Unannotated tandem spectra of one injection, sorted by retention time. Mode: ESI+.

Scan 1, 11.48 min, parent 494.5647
| m/z | rel. int. |
|---|---|
| 56.911 | 5 |
| 140.866 | 4 |
| 158.966 | 8 |
| 161.089 | 5 |
| 172.866 | 5 |
| 177.161 | 5 |
| 184.893 | 5 |
| 200.153 | 5 |
| 212.107 | 5 |
| 226.949 | 10 |
| 256.773 | 5 |
| 261.135 | 5 |
| 270.318 | 4 |
| 306.319 | 5 |
| 314.853 | 5 |
| 328.372 | 5 |
| 329.227 | 4 |
| 362.930 | 4 |
| 381.399 | 4 |
| 414.726 | 6 |
| 429.157 | 5 |
| 439.501 | 6 |
| 457.319 | 4 |
| 490.321 | 5 |
| 491.194 | 4 |
| 491.282 | 5 |
| 491.357 | 4 |
| 491.393 | 5 |
| 492.306 | 4 |
| 492.548 | 12 |
| 494.565 | 100 |

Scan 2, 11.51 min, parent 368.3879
| m/z | rel. int. |
|---|---|
| 93.068 | 5 |
| 96.125 | 4 |
| 130.158 | 21 |
| 144.140 | 6 |
| 147.106 | 5 |
| 174.208 | 4 |
| 175.147 | 4 |
| 186.181 | 6 |
| 186.885 | 6 |
| 195.056 | 6 |
| 202.970 | 4 |
| 205.082 | 4 |
| 212.194 | 4 |
| 215.188 | 5 |
| 225.830 | 6 |
| 252.878 | 6 |
| 254.873 | 5 |
| 256.261 | 4 |
| 279.290 | 5 |
| 288.934 | 5 |
| 300.179 | 4 |
| 300.996 | 4 |
| 310.212 | 6 |
| 312.324 | 15 |
| 313.327 | 4 |
| 366.269 | 4 |
| 366.380 | 4 |
| 368.389 | 100 |

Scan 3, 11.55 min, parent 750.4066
| m/z | rel. int. |
|---|---|
| 133.103 | 8 |
| 151.076 | 4 |
| 158.963 | 5 |
| 175.117 | 4 |
| 185.892 | 4 |
| 202.136 | 4 |
| 208.139 | 5 |
| 226.952 | 6 |
| 288.182 | 4 |
| 328.238 | 4 |
| 331.237 | 5 |
| 352.224 | 4 |
| 353.263 | 4 |
| 368.262 | 4 |
| 403.294 | 4 |
| 418.238 | 4 |
| 423.034 | 4 |
| 431.232 | 4 |
| 432.911 | 4 |
| 615.485 | 4 |
| 631.419 | 5 |
| 632.462 | 4 |
| 693.337 | 6 |
| 695.351 | 5 |
| 701.626 | 5 |
| 709.376 | 100 |
| 710.112 | 4 |
| 710.383 | 46 |
| 711.379 | 63 |
| 712.181 | 4 |
| 712.381 | 25 |
| 713.377 | 4 |
| 731.507 | 4 |
| 746.599 | 4 |
| 747.450 | 4 |
| 748.403 | 5 |

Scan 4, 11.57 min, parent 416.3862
| m/z | rel. int. |
|---|---|
| 116.895 | 3 |
| 126.018 | 5 |
| 159.969 | 3 |
| 171.005 | 4 |
| 188.813 | 4 |
| 215.051 | 4 |
| 226.943 | 4 |
| 242.129 | 3 |
| 267.864 | 3 |
| 288.961 | 3 |
| 304.105 | 4 |
| 349.184 | 4 |
| 412.690 | 4 |
| 413.256 | 3 |
| 413.304 | 4 |
| 414.273 | 4 |
| 414.319 | 3 |
| 414.362 | 4 |
| 416.387 | 100 |

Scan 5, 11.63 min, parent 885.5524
| m/z | rel. int. |
|---|---|
| 113.060 | 11 |
| 158.968 | 23 |
| 174.087 | 21 |
| 177.014 | 10 |
| 226.953 | 27 |
| 323.139 | 10 |
| 328.015 | 10 |
| 329.206 | 12 |
| 351.311 | 12 |
| 359.917 | 10 |
| 362.921 | 11 |
| 394.392 | 10 |
| 439.493 | 12 |
| 447.920 | 10 |
| 461.252 | 10 |
| 461.354 | 10 |
| 474.916 | 12 |
| 488.424 | 10 |
| 492.550 | 15 |
| 494.567 | 73 |
| 495.558 | 11 |
| 522.599 | 17 |
| 533.253 | 10 |
| 549.244 | 15 |
| 583.877 | 12 |
| 608.264 | 15 |
| 609.271 | 23 |
| 610.269 | 22 |
| 701.876 | 10 |
| 802.534 | 10 |
| 825.544 | 13 |
| 881.828 | 14 |
| 882.602 | 11 |
| 883.586 | 17 |
| 883.755 | 15 |
| 885.552 | 100 |

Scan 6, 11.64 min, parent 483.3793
| m/z | rel. int. |
|---|---|
| 107.082 | 7 |
| 200.857 | 8 |
| 205.084 | 33 |
| 226.949 | 9 |
| 227.140 | 24 |
| 228.153 | 8 |
| 242.272 | 7 |
| 242.300 | 11 |
| 257.307 | 9 |
| 286.736 | 7 |
| 328.921 | 7 |
| 345.120 | 7 |
| 345.904 | 11 |
| 355.231 | 11 |
| 413.253 | 8 |
| 416.388 | 15 |
| 417.394 | 7 |
| 423.712 | 7 |
| 430.920 | 9 |
| 440.725 | 8 |
| 462.745 | 7 |
| 480.544 | 45 |
| 481.297 | 10 |
| 481.342 | 7 |
| 481.414 | 8 |
| 481.550 | 43 |
| 483.380 | 100 |

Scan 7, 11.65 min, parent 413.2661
| m/z | rel. int. |
|---|---|
| 175.957 | 18 |
| 220.239 | 22 |
| 243.941 | 22 |
| 301.138 | 16 |
| 343.123 | 19 |
| 347.171 | 19 |
| 357.211 | 18 |
| 369.001 | 23 |
| 371.164 | 14 |
| 372.151 | 27 |
| 373.380 | 22 |
| 389.067 | 19 |
| 397.739 | 20 |
| 410.359 | 23 |
| 411.257 | 15 |
| 411.345 | 18 |
| 411.406 | 21 |
| 413.268 | 100 |

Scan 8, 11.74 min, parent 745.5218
| m/z | rel. int. |
|---|---|
| 161.134 | 6 |
| 179.147 | 8 |
| 198.820 | 4 |
| 211.180 | 5 |
| 226.952 | 8 |
| 247.088 | 4 |
| 251.161 | 16 |
| 252.103 | 4 |
| 252.166 | 4 |
| 267.198 | 10 |
| 337.860 | 4 |
| 340.286 | 4 |
| 359.196 | 4 |
| 366.219 | 4 |
| 409.071 | 5 |
| 425.167 | 4 |
| 431.316 | 5 |
| 447.906 | 4 |
| 461.551 | 5 |
| 470.984 | 5 |
| 472.068 | 4 |
| 495.365 | 6 |
| 505.316 | 4 |
| 508.422 | 4 |
| 515.315 | 4 |
| 517.353 | 75 |
| 518.352 | 18 |
| 519.357 | 11 |
| 528.016 | 4 |
| 601.456 | 4 |
| 653.290 | 4 |
| 677.513 | 5 |
| 697.617 | 4 |
| 709.382 | 12 |
| 743.581 | 8 |
| 745.521 | 100 |

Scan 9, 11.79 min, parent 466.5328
| m/z | rel. int. |
|---|---|
| 158.973 | 4 |
| 181.069 | 4 |
| 195.119 | 4 |
| 204.896 | 6 |
| 211.168 | 4 |
| 213.125 | 5 |
| 216.913 | 5 |
| 226.958 | 10 |
| 243.942 | 5 |
| 246.215 | 4 |
| 322.873 | 5 |
| 362.912 | 6 |
| 365.929 | 4 |
| 387.994 | 4 |
| 392.102 | 4 |
| 395.166 | 4 |
| 409.694 | 4 |
| 426.201 | 4 |
| 430.920 | 4 |
| 443.435 | 5 |
| 456.055 | 5 |
| 457.684 | 4 |
| 462.551 | 5 |
| 463.073 | 5 |
| 464.123 | 4 |
| 464.239 | 5 |
| 464.305 | 4 |
| 464.350 | 38 |
| 464.538 | 8 |
| 465.002 | 4 |
| 466.536 | 100 |

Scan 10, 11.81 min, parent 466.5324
| m/z | rel. int. |
|---|---|
| 52.066 | 6 |
| 99.077 | 6 |
| 158.958 | 5 |
| 191.899 | 8 |
| 204.085 | 6 |
| 207.956 | 7 |
| 236.231 | 6 |
| 254.290 | 8 |
| 257.145 | 6 |
| 270.318 | 9 |
| 285.001 | 7 |
| 333.683 | 6 |
| 363.932 | 6 |
| 391.302 | 7 |
| 399.207 | 6 |
| 426.159 | 6 |
| 430.888 | 6 |
| 432.766 | 8 |
| 439.395 | 6 |
| 463.135 | 7 |
| 463.475 | 7 |
| 464.212 | 6 |
| 464.251 | 6 |
| 464.351 | 63 |
| 464.429 | 6 |
| 464.506 | 6 |
| 466.531 | 100 |

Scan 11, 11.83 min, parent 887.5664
| m/z | rel. int. |
|---|---|
| 158.962 | 4 |
| 226.951 | 4 |
| 243.945 | 3 |
| 430.917 | 3 |
| 459.222 | 3 |
| 494.558 | 3 |
| 503.232 | 3 |
| 515.245 | 3 |
| 524.366 | 4 |
| 531.238 | 6 |
| 533.245 | 3 |
| 549.248 | 27 |
| 550.254 | 16 |
| 551.253 | 5 |
| 559.233 | 3 |
| 565.268 | 4 |
| 575.266 | 4 |
| 576.250 | 5 |
| 577.253 | 5 |
| 590.227 | 3 |
| 591.260 | 11 |
| 592.268 | 4 |
| 593.268 | 8 |
| 594.286 | 4 |
| 608.260 | 20 |
| 609.271 | 93 |
| 610.269 | 30 |
| 610.370 | 3 |
| 611.277 | 10 |
| 825.532 | 3 |
| 826.511 | 5 |
| 828.562 | 4 |
| 885.187 | 3 |
| 885.549 | 52 |
| 885.844 | 3 |
| 887.561 | 100 |

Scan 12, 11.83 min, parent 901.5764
| m/z | rel. int. |
|---|---|
| 226.949 | 33 |
| 238.138 | 11 |
| 294.941 | 19 |
| 362.927 | 12 |
| 391.255 | 12 |
| 503.226 | 14 |
| 515.238 | 11 |
| 520.234 | 14 |
| 537.255 | 16 |
| 538.271 | 16 |
| 547.278 | 16 |
| 549.222 | 12 |
| 561.248 | 45 |
| 562.253 | 18 |
| 562.295 | 14 |
| 565.230 | 23 |
| 567.218 | 12 |
| 567.251 | 14 |
| 573.245 | 11 |
| 575.257 | 16 |
| 591.249 | 12 |
| 605.274 | 12 |
| 607.251 | 28 |
| 609.232 | 14 |
| 622.278 | 28 |
| 623.287 | 55 |
| 624.289 | 20 |
| 625.264 | 34 |
| 626.262 | 23 |
| 627.248 | 30 |
| 661.304 | 15 |
| 662.291 | 12 |
| 898.526 | 12 |
| 899.575 | 13 |
| 899.915 | 12 |
| 901.583 | 100 |

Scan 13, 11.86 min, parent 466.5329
| m/z | rel. int. |
|---|---|
| 71.951 | 5 |
| 128.955 | 5 |
| 146.113 | 7 |
| 175.100 | 6 |
| 224.167 | 5 |
| 226.100 | 4 |
| 226.958 | 5 |
| 228.102 | 5 |
| 230.148 | 6 |
| 242.235 | 5 |
| 242.272 | 5 |
| 243.298 | 5 |
| 296.325 | 7 |
| 300.913 | 5 |
| 378.838 | 5 |
| 423.355 | 5 |
| 463.344 | 5 |
| 464.348 | 16 |
| 464.496 | 6 |
| 466.534 | 100 |

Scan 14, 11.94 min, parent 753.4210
| m/z | rel. int. |
|---|---|
| 94.064 | 6 |
| 158.963 | 8 |
| 187.124 | 7 |
| 187.146 | 8 |
| 226.951 | 8 |
| 252.172 | 7 |
| 276.976 | 6 |
| 280.172 | 7 |
| 298.979 | 7 |
| 362.921 | 8 |
| 397.247 | 6 |
| 416.227 | 7 |
| 420.898 | 7 |
| 422.886 | 7 |
| 437.330 | 6 |
| 447.904 | 12 |
| 515.898 | 6 |
| 520.951 | 7 |
| 522.210 | 7 |
| 549.417 | 6 |
| 598.551 | 8 |
| 616.124 | 7 |
| 682.430 | 6 |
| 685.437 | 100 |
| 686.435 | 63 |
| 687.274 | 7 |
| 687.437 | 8 |
| 687.484 | 26 |
| 688.464 | 9 |
| 694.351 | 7 |
| 709.380 | 21 |
| 710.384 | 14 |
| 711.371 | 13 |
| 751.456 | 12 |
| 751.495 | 10 |
| 753.412 | 20 |

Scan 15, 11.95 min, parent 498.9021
| m/z | rel. int. |
|---|---|
| 143.844 | 6 |
| 150.075 | 6 |
| 158.843 | 5 |
| 158.963 | 8 |
| 182.019 | 6 |
| 186.091 | 6 |
| 200.136 | 6 |
| 203.103 | 6 |
| 212.202 | 7 |
| 226.950 | 100 |
| 227.954 | 7 |
| 243.289 | 8 |
| 257.264 | 6 |
| 276.833 | 6 |
| 294.730 | 7 |
| 294.939 | 6 |
| 330.326 | 7 |
| 362.920 | 13 |
| 373.783 | 6 |
| 374.022 | 7 |
| 388.850 | 7 |
| 398.354 | 8 |
| 423.338 | 6 |
| 457.357 | 7 |
| 494.561 | 6 |
| 495.559 | 12 |
| 495.752 | 9 |
| 496.404 | 7 |
| 496.553 | 5 |
| 496.830 | 4 |
| 497.215 | 6 |
| 497.339 | 5 |
| 497.357 | 4 |
| 497.389 | 11 |

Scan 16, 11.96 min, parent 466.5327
| m/z | rel. int. |
|---|---|
| 129.989 | 5 |
| 172.975 | 5 |
| 185.115 | 6 |
| 215.260 | 6 |
| 226.950 | 4 |
| 242.290 | 9 |
| 256.173 | 5 |
| 270.322 | 6 |
| 272.880 | 5 |
| 294.932 | 5 |
| 312.090 | 5 |
| 321.270 | 6 |
| 355.129 | 5 |
| 362.068 | 6 |
| 441.259 | 7 |
| 464.302 | 8 |
| 466.533 | 100 |

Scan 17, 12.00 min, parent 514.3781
| m/z | rel. int. |
|---|---|
| 158.962 | 6 |
| 191.098 | 5 |
| 219.102 | 6 |
| 226.951 | 9 |
| 229.948 | 5 |
| 242.938 | 5 |
| 243.945 | 16 |
| 260.748 | 5 |
| 280.144 | 5 |
| 295.225 | 6 |
| 311.113 | 6 |
| 314.905 | 7 |
| 332.887 | 5 |
| 365.761 | 5 |
| 369.256 | 5 |
| 379.034 | 6 |
| 379.919 | 3 |
| 401.406 | 5 |
| 407.397 | 6 |
| 408.402 | 6 |
| 419.342 | 5 |
| 441.886 | 6 |
| 447.880 | 9 |
| 455.804 | 6 |
| 457.386 | 5 |
| 465.517 | 6 |
| 473.387 | 6 |
| 475.377 | 5 |
| 478.402 | 5 |
| 493.697 | 5 |
| 511.430 | 5 |
| 511.812 | 5 |
| 512.287 | 5 |
| 512.438 | 4 |
| 512.805 | 6 |
| 514.377 | 100 |

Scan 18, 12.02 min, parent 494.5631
| m/z | rel. int. |
|---|---|
| 105.069 | 8 |
| 111.117 | 7 |
| 140.148 | 9 |
| 158.962 | 7 |
| 226.950 | 8 |
| 262.154 | 9 |
| 265.818 | 7 |
| 362.942 | 10 |
| 363.795 | 7 |
| 367.105 | 7 |
| 426.134 | 7 |
| 442.684 | 7 |
| 453.782 | 7 |
| 491.395 | 5 |
| 492.399 | 31 |
| 492.480 | 7 |
| 492.547 | 12 |
| 494.561 | 100 |

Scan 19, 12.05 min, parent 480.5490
| m/z | rel. int. |
|---|---|
| 242.947 | 7 |
| 243.938 | 7 |
| 255.292 | 7 |
| 256.301 | 7 |
| 258.782 | 9 |
| 343.227 | 7 |
| 347.275 | 7 |
| 353.204 | 6 |
| 439.426 | 8 |
| 441.309 | 6 |
| 478.738 | 8 |
| 480.549 | 100 |

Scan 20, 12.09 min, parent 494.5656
| m/z | rel. int. |
|---|---|
| 80.044 | 4 |
| 158.960 | 4 |
| 167.010 | 5 |
| 218.921 | 5 |
| 226.955 | 10 |
| 242.250 | 5 |
| 242.283 | 6 |
| 290.893 | 5 |
| 352.405 | 4 |
| 358.133 | 5 |
| 362.428 | 5 |
| 362.934 | 6 |
| 372.250 | 7 |
| 378.702 | 5 |
| 379.198 | 6 |
| 427.020 | 4 |
| 430.917 | 5 |
| 440.015 | 4 |
| 440.165 | 5 |
| 455.133 | 4 |
| 460.278 | 4 |
| 474.342 | 5 |
| 479.449 | 5 |
| 491.331 | 4 |
| 491.411 | 5 |
| 492.378 | 5 |
| 492.546 | 9 |
| 492.669 | 7 |
| 494.565 | 100 |

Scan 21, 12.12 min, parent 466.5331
| m/z | rel. int. |
|---|---|
| 159.974 | 11 |
| 229.288 | 7 |
| 270.306 | 6 |
| 316.327 | 8 |
| 350.893 | 9 |
| 351.979 | 6 |
| 397.217 | 6 |
| 407.901 | 11 |
| 411.220 | 7 |
| 414.884 | 8 |
| 422.361 | 7 |
| 461.217 | 7 |
| 464.356 | 9 |
| 464.407 | 6 |
| 466.538 | 100 |

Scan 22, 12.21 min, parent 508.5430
| m/z | rel. int. |
|---|---|
| 124.979 | 7 |
| 144.140 | 6 |
| 158.966 | 8 |
| 181.161 | 5 |
| 183.869 | 5 |
| 207.154 | 7 |
| 226.953 | 6 |
| 235.123 | 6 |
| 242.272 | 6 |
| 256.263 | 9 |
| 257.271 | 6 |
| 270.319 | 7 |
| 284.300 | 16 |
| 285.315 | 6 |
| 288.160 | 5 |
| 293.867 | 7 |
| 302.216 | 5 |
| 321.945 | 5 |
| 359.275 | 6 |
| 371.155 | 7 |
| 413.196 | 5 |
| 439.146 | 6 |
| 443.223 | 6 |
| 450.983 | 6 |
| 464.545 | 6 |
| 469.350 | 8 |
| 471.104 | 5 |
| 491.954 | 6 |
| 499.856 | 7 |
| 505.335 | 6 |
| 505.536 | 5 |
| 505.836 | 9 |
| 506.415 | 5 |
| 506.525 | 5 |
| 506.577 | 10 |
| 508.545 | 100 |

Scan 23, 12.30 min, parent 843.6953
| m/z | rel. int. |
|---|---|
| 137.058 | 3 |
| 158.972 | 3 |
| 185.789 | 3 |
| 218.904 | 3 |
| 224.150 | 4 |
| 226.950 | 7 |
| 227.954 | 3 |
| 242.922 | 3 |
| 251.824 | 4 |
| 277.147 | 3 |
| 293.217 | 3 |
| 307.217 | 3 |
| 325.090 | 3 |
| 353.236 | 3 |
| 374.814 | 3 |
| 416.214 | 6 |
| 420.777 | 3 |
| 433.343 | 100 |
| 434.344 | 44 |
| 435.347 | 6 |
| 436.829 | 4 |
| 438.507 | 3 |
| 442.789 | 3 |
| 451.353 | 9 |
| 472.892 | 3 |
| 505.247 | 3 |
| 509.533 | 3 |
| 541.243 | 3 |
| 647.525 | 3 |
| 700.534 | 3 |
| 733.481 | 3 |
| 824.383 | 3 |
| 840.587 | 6 |
| 841.597 | 7 |
| 841.806 | 4 |
| 843.698 | 29 |

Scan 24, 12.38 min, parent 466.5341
| m/z | rel. int. |
|---|---|
| 137.907 | 9 |
| 158.976 | 11 |
| 226.951 | 8 |
| 243.950 | 10 |
| 268.303 | 8 |
| 269.223 | 9 |
| 312.261 | 9 |
| 320.374 | 10 |
| 417.315 | 9 |
| 439.834 | 7 |
| 451.463 | 7 |
| 464.310 | 8 |
| 464.507 | 13 |
| 464.770 | 8 |
| 466.532 | 100 |

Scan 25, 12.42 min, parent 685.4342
| m/z | rel. int. |
|---|---|
| 123.082 | 3 |
| 146.116 | 3 |
| 147.153 | 3 |
| 175.955 | 3 |
| 178.084 | 2 |
| 209.044 | 2 |
| 211.213 | 3 |
| 217.116 | 2 |
| 226.953 | 7 |
| 236.141 | 3 |
| 239.222 | 3 |
| 282.281 | 3 |
| 313.218 | 3 |
| 333.199 | 4 |
| 355.334 | 4 |
| 360.330 | 3 |
| 363.176 | 3 |
| 364.889 | 3 |
| 407.304 | 3 |
| 428.334 | 3 |
| 439.339 | 4 |
| 483.267 | 3 |
| 496.273 | 3 |
| 615.481 | 2 |
| 617.506 | 3 |
| 634.862 | 3 |
| 664.475 | 3 |
| 665.660 | 3 |
| 669.430 | 4 |
| 670.800 | 3 |
| 680.685 | 3 |
| 682.482 | 3 |
| 683.451 | 3 |
| 683.558 | 3 |
| 683.652 | 4 |
| 685.436 | 100 |

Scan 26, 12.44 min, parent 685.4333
| m/z | rel. int. |
|---|---|
| 98.062 | 3 |
| 107.088 | 3 |
| 158.957 | 4 |
| 200.950 | 2 |
| 226.951 | 5 |
| 235.138 | 3 |
| 238.218 | 3 |
| 277.174 | 3 |
| 282.280 | 3 |
| 311.292 | 2 |
| 317.170 | 3 |
| 362.926 | 3 |
| 413.506 | 3 |
| 430.899 | 3 |
| 439.334 | 3 |
| 444.081 | 3 |
| 446.366 | 2 |
| 461.311 | 3 |
| 480.115 | 3 |
| 508.206 | 3 |
| 547.369 | 3 |
| 559.717 | 3 |
| 566.921 | 3 |
| 602.207 | 3 |
| 615.456 | 3 |
| 621.470 | 4 |
| 629.828 | 3 |
| 630.336 | 2 |
| 643.745 | 3 |
| 648.688 | 3 |
| 667.496 | 3 |
| 681.888 | 3 |
| 683.472 | 3 |
| 683.635 | 2 |
| 683.844 | 2 |
| 685.435 | 100 |

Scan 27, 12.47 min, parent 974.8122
| m/z | rel. int. |
|---|---|
| 135.050 | 9 |
| 158.965 | 11 |
| 174.084 | 10 |
| 197.229 | 9 |
| 210.036 | 9 |
| 226.951 | 100 |
| 228.956 | 16 |
| 243.937 | 9 |
| 289.143 | 12 |
| 309.140 | 9 |
| 352.109 | 9 |
| 360.176 | 9 |
| 360.233 | 9 |
| 362.923 | 22 |
| 363.925 | 9 |
| 413.223 | 9 |
| 416.241 | 10 |
| 430.911 | 16 |
| 447.944 | 13 |
| 500.972 | 12 |
| 522.598 | 14 |
| 554.353 | 11 |
| 566.893 | 17 |
| 599.504 | 9 |
| 614.291 | 10 |
| 624.241 | 9 |
| 693.333 | 9 |
| 702.881 | 18 |
| 704.830 | 10 |
| 718.518 | 9 |
| 808.803 | 9 |
| 839.350 | 10 |
| 906.699 | 9 |
| 966.560 | 9 |
| 970.701 | 11 |
| 971.590 | 13 |

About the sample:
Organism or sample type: Cyanobacteria
Instrument: maXis
Study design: A collection of cyanobacterial samples (plate 31) analysed by LC-MS/MS on a maXis instrument for GNPS molecular networking. Runs are fractions or extracts of different cyanobacterial strains, with no designed comparison between conditions.
Sample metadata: method: maXis instrument
Study: Cyanobacterial collection Plate31
